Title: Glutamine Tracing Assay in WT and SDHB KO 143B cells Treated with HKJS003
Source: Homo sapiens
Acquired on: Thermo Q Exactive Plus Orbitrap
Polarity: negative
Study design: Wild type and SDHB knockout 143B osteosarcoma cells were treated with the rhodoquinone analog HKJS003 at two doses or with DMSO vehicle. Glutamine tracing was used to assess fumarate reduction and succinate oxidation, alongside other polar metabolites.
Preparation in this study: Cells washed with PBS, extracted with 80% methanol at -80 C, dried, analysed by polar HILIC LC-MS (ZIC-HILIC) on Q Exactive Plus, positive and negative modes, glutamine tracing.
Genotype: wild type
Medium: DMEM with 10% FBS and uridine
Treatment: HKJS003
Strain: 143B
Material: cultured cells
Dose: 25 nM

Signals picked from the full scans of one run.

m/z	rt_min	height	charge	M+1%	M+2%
168.077	15.46	1.1e5	-	-	-
229.073	15.46	1.0e5	-	-	-
165.066	15.46	9.8e4	-	-	-
231.089	15.46	9.7e4	-	-	-
93.045	15.46	9.7e4	-	-	-
239.069	15.46	9.6e4	-	-	-
259.095	15.46	9.4e4	-	-	-
257.116	15.46	9.2e4	-	-	-
282.111	15.46	9.2e4	-	-	-
273.111	15.46	9.1e4	-	-	-
268.096	15.46	9.0e4	-	-	-
165.030	15.46	9.0e4	-	-	-
209.068	15.46	9.0e4	-	-	-
231.100	15.46	8.8e4	-	-	-
257.080	15.46	8.7e4	-	-	-
188.065	15.46	8.7e4	-	-	-
192.041	15.46	8.7e4	-	-	-
163.069	15.46	8.6e4	-	-	-
251.105	15.46	8.5e4	-	-	-
181.051	15.46	8.4e4	-	-	-
216.052	15.46	8.3e4	-	-	-
141.020	15.46	8.3e4	-	-	-
108.027	15.46	8.2e4	-	-	-
175.025	15.46	8.1e4	-	-	-
233.068	15.46	7.8e4	-	-	-
95.060	15.46	7.7e4	-	-	-
93.000	15.46	7.6e4	-	-	-
222.078	15.46	7.6e4	-	-	-
270.111	15.46	7.5e4	-	-	-
201.041	15.46	7.4e4	-	-	-
195.067	15.46	7.3e4	-	-	-
285.111	15.46	7.2e4	-	-	-
245.079	15.46	7.1e4	-	-	-
264.101	15.46	7.1e4	-	-	-
204.077	15.46	7.0e4	-	-	-
235.084	15.46	6.8e4	-	-	-
76.987	15.46	6.7e4	-	-	-
233.104	15.46	6.5e4	-	-	-
84.989	15.46	6.4e4	-	-	-
270.100	15.46	6.4e4	-	-	-
223.083	15.46	6.3e4	-	-	-
260.115	15.46	6.3e4	-	-	-
252.090	15.46	6.2e4	-	-	-
234.063	15.46	6.2e4	-	-	-
262.095	15.46	6.0e4	-	-	-
249.090	15.46	6.0e4	-	-	-
156.031	15.46	6.0e4	-	-	-
269.080	15.46	6.0e4	-	-	-
265.085	15.46	6.0e4	-	-	-
226.110	15.46	5.9e4	-	-	-
266.116	15.46	5.8e4	-	-	-
247.084	15.46	5.8e4	-	-	-
278.116	15.46	5.8e4	-	-	-
256.095	15.46	5.7e4	-	-	-
294.112	15.46	5.7e4	-	-	-
280.096	15.46	5.7e4	-	-	-
226.085	15.46	5.6e4	-	-	-
162.893	15.53	8.7e4	-	-	-
172.105	15.53	7.7e4	-	-	-
158.089	15.53	6.1e4	-	-	-
169.086	15.55	9.4e4	-	-	-
164.071	15.55	7.0e4	-	-	-
158.943	15.55	5.8e4	-	-	-
211.134	15.55	5.8e4	-	-	-
83.049	15.55	5.5e4	-	-	-
191.019	15.58	7.9e4	-	-	-
116.079	15.58	7.2e4	-	-	-
161.913	15.58	6.7e4	-	-	-
118.950	15.58	5.6e4	-	-	-
150.001	15.60	6.6e4	-	-	-
156.066	15.65	5.5e4	-	-	-
141.055	15.70	7.6e4	-	-	-
117.020	15.72	3.3e5	-	-	-
106.043	15.72	7.6e4	-	-	-
216.854	15.72	7.5e4	-	-	-
192.089	15.72	7.3e4	-	-	-
204.052	15.72	7.1e4	-	-	-
137.071	15.72	6.6e4	-	-	-
221.104	15.72	6.3e4	-	-	-
202.062	15.72	5.9e4	-	-	-
224.058	15.72	5.5e4	1	11	-
197.058	15.75	7.0e4	-	-	-
216.052	15.75	6.6e4	-	-	-
172.105	15.75	6.2e4	-	-	-
163.039	15.77	7.2e4	-	-	-
154.946	15.80	7.7e4	-	-	-
118.932	15.80	6.0e4	-	-	-
144.074	15.80	5.8e4	-	-	-
211.134	15.80	5.8e4	-	-	-
183.138	15.80	5.7e4	-	-	-
169.123	15.84	7.7e4	-	-	-
188.082	15.84	6.5e4	-	-	-
136.891	15.84	6.4e4	-	-	-
160.892	15.89	5.7e4	-	-	-
158.090	15.89	5.7e4	-	-	-
182.964	15.89	5.6e4	-	-	-
186.157	15.92	7.8e4	-	-	-
156.066	15.99	6.6e4	-	-	-
147.030	16.09	3.8e5	-	-	-
134.071	16.09	3.6e5	-	-	-
